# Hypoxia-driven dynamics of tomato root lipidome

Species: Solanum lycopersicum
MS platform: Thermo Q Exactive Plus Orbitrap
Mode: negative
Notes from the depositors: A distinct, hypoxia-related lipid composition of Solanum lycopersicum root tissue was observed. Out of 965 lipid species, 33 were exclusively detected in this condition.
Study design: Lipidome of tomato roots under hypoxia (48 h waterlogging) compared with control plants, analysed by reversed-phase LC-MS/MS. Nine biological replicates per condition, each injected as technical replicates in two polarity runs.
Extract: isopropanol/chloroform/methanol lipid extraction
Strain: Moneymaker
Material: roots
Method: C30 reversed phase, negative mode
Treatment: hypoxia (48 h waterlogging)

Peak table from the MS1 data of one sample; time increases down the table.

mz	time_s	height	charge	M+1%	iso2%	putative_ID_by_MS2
174.9552	78	8.3e5	-	-	-
112.9842	81	1.3e7	-	-	-
293.1793	96	1.5e7	1	15	4
116.9271	96	5.7e6	-	-	-
100.9321	96	2.1e6	-	-	-
311.1688	102	6.1e5	1	19	-
100.9321	104	2.3e6	-	-	-
291.2002	104	9.1e5	-	-	-
116.9195	104	1.2e6	-	-	-
112.9842	106	1.5e7	-	-	-
116.9271	106	6.2e6	1	0	-
116.9195	106	1.3e6	1	7	-
117.9273	106	7.1e5	-	-	-
100.9321	114	2.0e6	-	-	-
564.3307	120	1.1e6	-	-	-	LPC 18:2, C26H50NO7P [M+HCOO]-
100.9321	126	2.0e6	-	-	-
476.2782	126	1.5e6	1	23	5	LPE 18:2, C23H44NO7P [M-H]-
142.9278	126	5.7e5	-	-	-
100.9321	138	1.8e6	-	-	-
116.9195	139	1.2e6	-	-	-
100.9321	143	1.9e6	-	-	-
100.9321	150	1.9e6	-	-	-
112.9842	161	1.3e7	-	-	-
116.9271	161	5.4e6	-	-	-
100.9321	161	2.0e6	-	-	-
116.9195	161	1.2e6	-	-	-
540.3307	163	2.0e6	1	27	-
173.9253	163	9.4e5	-	-	-
100.9322	165	1.9e6	-	-	-
452.2784	170	2.4e6	1	24	4
116.9271	173	5.6e6	-	-	-
116.9195	173	1.1e6	-	-	-
142.9278	173	6.0e5	-	-	-
573.3903	176	1.5e6	-	-	-
112.9842	180	1.1e7	-	-	-
100.9322	182	2.2e6	-	-	-
116.9195	182	1.2e6	1	9	-
485.3378	183	2.7e6	1	25	-
116.9195	185	1.2e6	-	-	-
116.9271	186	5.7e6	1	0	-
100.9321	186	2.0e6	-	-	-
145.9301	186	8.2e5	-	-	-
142.9278	186	6.1e5	-	-	-
144.9222	186	1.2e7	-	-	-
112.9842	186	9.9e6	-	-	-
189.9203	186	2.3e6	-	-	-
145.9225	186	1.4e6	-	-	-
321.2105	187	9.0e5	-	-	-
554.3463	192	7.0e5	-	-	-
219.1749	194	9.4e6	1	16	1
142.9278	200	5.9e5	-	-	-
466.2938	203	6.7e5	-	-	-	LPE 17:0, C22H46NO7P [M-H]-
116.9195	210	1.1e6	-	-	-
112.9842	213	1.3e7	-	-	-
100.9321	218	2.0e6	-	-	-
116.9195	218	1.1e6	-	-	-
116.9195	225	1.1e6	-	-	-
112.9842	227	1.4e7	-	-	-
100.9321	227	1.8e6	-	-	-
422.1403	228	1.7e6	1	28	-
271.2280	231	9.0e5	1	19	2
116.9195	233	1.1e6	-	-	-
100.9321	235	1.8e6	-	-	-
112.9842	243	2.5e7	1	2	-
279.0721	243	1.6e6	-	-	-
187.0968	243	1.6e6	1	10	-
117.0179	243	1.3e6	-	-	-
293.1760	243	1.2e6	1	20	-	C17H25O4-
131.0337	243	1.1e6	-	-	-
145.0495	243	1.0e6	1	6	-
173.0810	243	8.5e5	-	-	-
251.0407	243	7.5e5	-	-	-
134.8934	243	6.7e5	-	-	-
219.0141	243	6.7e5	-	-	-
226.9781	243	5.9e5	-	-	-
118.9239	244	5.8e5	-	-	-
118.9239	246	6.1e5	-	-	-
112.9842	247	9.2e6	-	-	-
118.9239	248	6.3e5	-	-	-
100.9321	250	2.1e6	-	-	-
112.9842	252	9.4e6	-	-	-
100.9321	252	2.0e6	-	-	-
212.9103	252	1.1e6	-	-	-
142.9278	252	6.1e5	-	-	-
100.9321	255	2.2e6	-	-	-
112.9842	257	8.7e6	-	-	-
118.9239	261	7.2e5	-	-	-
100.9321	263	1.8e6	-	-	-
100.9321	268	2.0e6	-	-	-
100.9321	273	2.0e6	-	-	-
132.9222	274	3.4e6	1	0	-
116.9195	274	1.3e6	-	-	-
100.9321	275	2.3e6	-	-	-
142.9278	275	5.7e5	-	-	-
112.9842	279	1.9e7	1	2	-
424.1560	281	3.1e6	-	-	-
116.9195	287	9.3e5	-	-	-
100.9321	294	1.9e6	-	-	-
193.9260	294	1.9e6	-	-	-
192.9281	294	1.3e6	1	1	42
116.9195	294	1.1e6	-	-	-
158.9744	294	1.4e7	1	3	3
159.9746	294	1.6e6	1	9	1
379.1583	294	1.3e6	1	21	-
156.9800	294	7.1e5	1	4	13
425.1585	298	8.7e5	-	-	-
100.9321	301	2.0e6	-	-	-
116.9195	303	1.2e6	-	-	-
116.9195	306	1.1e6	-	-	-
116.9271	308	5.5e6	-	-	-
132.9222	308	3.5e6	-	-	-
113.9249	308	5.9e5	-	-	-
115.9193	308	1.1e7	-	-	-
100.9321	308	2.3e6	-	-	-
116.9195	308	1.3e6	-	-	-
142.9278	309	5.9e5	1	4	-
144.9222	311	1.2e7	-	-	-
100.9321	311	2.3e6	-	-	-
118.9228	311	7.7e5	-	-	-
100.9321	317	2.0e6	-	-	-
112.9842	329	9.8e6	-	-	-
100.9321	329	2.0e6	-	-	-
144.9222	338	1.1e7	-	-	-
112.9842	340	1.0e7	-	-	-
112.9842	348	9.3e6	-	-	-
100.9321	349	1.8e6	-	-	-
116.9195	350	1.0e6	-	-	-
100.9321	356	1.6e6	-	-	-
116.9198	356	7.2e5	-	-	-
116.9196	361	8.0e5	-	-	-
116.9195	362	8.7e5	-	-	-
100.9321	362	1.6e6	-	-	-
100.9321	368	1.6e6	-	-	-
158.9744	368	1.3e7	1	3	3
400.1558	368	2.7e6	1	26	4
355.1583	368	1.7e6	1	15	2
159.9746	370	1.4e6	1	10	-
156.9800	370	7.0e5	1	3	13
116.9195	370	8.7e5	-	-	-
100.9321	374	1.7e6	-	-	-
116.9195	376	1.1e6	-	-	-
100.9321	378	2.0e6	-	-	-
100.9321	380	1.7e6	-	-	-
426.1717	385	1.4e6	1	27	4
100.9321	393	2.1e6	-	-	-
118.9228	396	7.1e5	-	-	-
116.9271	397	5.2e6	-	-	-
100.9321	397	2.1e6	-	-	-
116.9195	397	1.1e6	-	-	-
116.9195	404	9.9e5	-	-	-
100.9321	407	2.0e6	-	-	-
116.9271	407	4.5e6	-	-	-
116.9195	407	1.1e6	-	-	-
100.9321	414	2.0e6	-	-	-
414.1716	416	1.3e6	1	26	5
112.9842	417	2.2e7	1	2	-
100.9321	417	1.9e6	-	-	-
159.9746	417	1.3e6	-	-	-
116.9271	421	5.0e6	-	-	-
100.9321	421	2.0e6	-	-	-
116.9195	429	1.2e6	-	-	-
100.9321	435	1.9e6	-	-	-
116.9271	441	5.3e6	-	-	-
100.9322	441	2.2e6	-	-	-
100.9322	444	1.9e6	-	-	-
116.9271	447	5.5e6	-	-	-
100.9321	447	2.4e6	-	-	-
142.9278	448	5.7e5	-	-	-
144.9222	453	1.1e7	-	-	-
116.9195	454	1.3e6	-	-	-
117.9350	454	6.0e5	-	-	-
142.9278	454	5.8e5	-	-	-
100.9321	468	2.0e6	-	-	-
116.9195	469	1.1e6	-	-	-
100.9321	475	1.9e6	-	-	-
116.9195	477	1.1e6	-	-	-
116.9195	480	1.1e6	-	-	-
212.9103	481	1.0e6	-	-	-
116.9197	482	1.1e6	-	-	-
100.9321	483	2.2e6	-	-	-
116.9199	489	9.4e5	-	-	-
116.9195	502	8.9e5	-	-	-
100.9321	504	1.6e6	-	-	-
100.9321	518	1.6e6	-	-	-
794.4980	521	1.1e6	1	46	12	PC 34:6, C42H72NO8P [M+HCOO]-
536.3721	524	2.8e6	1	31	6
736.4926	526	6.6e5	1	42	11	C41H72NO8P [M-H]-
409.3112	526	3.0e6	1	31	5
116.9195	526	8.5e5	-	-	-
100.9321	528	1.6e6	-	-	-
116.9198	531	8.9e5	-	-	-
116.9195	533	9.4e5	1	8	-
116.9195	538	9.9e5	-	-	-
116.9271	538	4.5e6	-	-	-
100.9321	538	1.9e6	-	-	-
706.4457	539	6.3e5	1	46	10	PE 34:6, C39H66NO8P [M-H]-
100.9321	541	1.8e6	-	-	-
116.9195	544	8.1e5	-	-	-
116.9195	548	9.1e5	-	-	-
100.9322	549	1.5e6	-	-	-
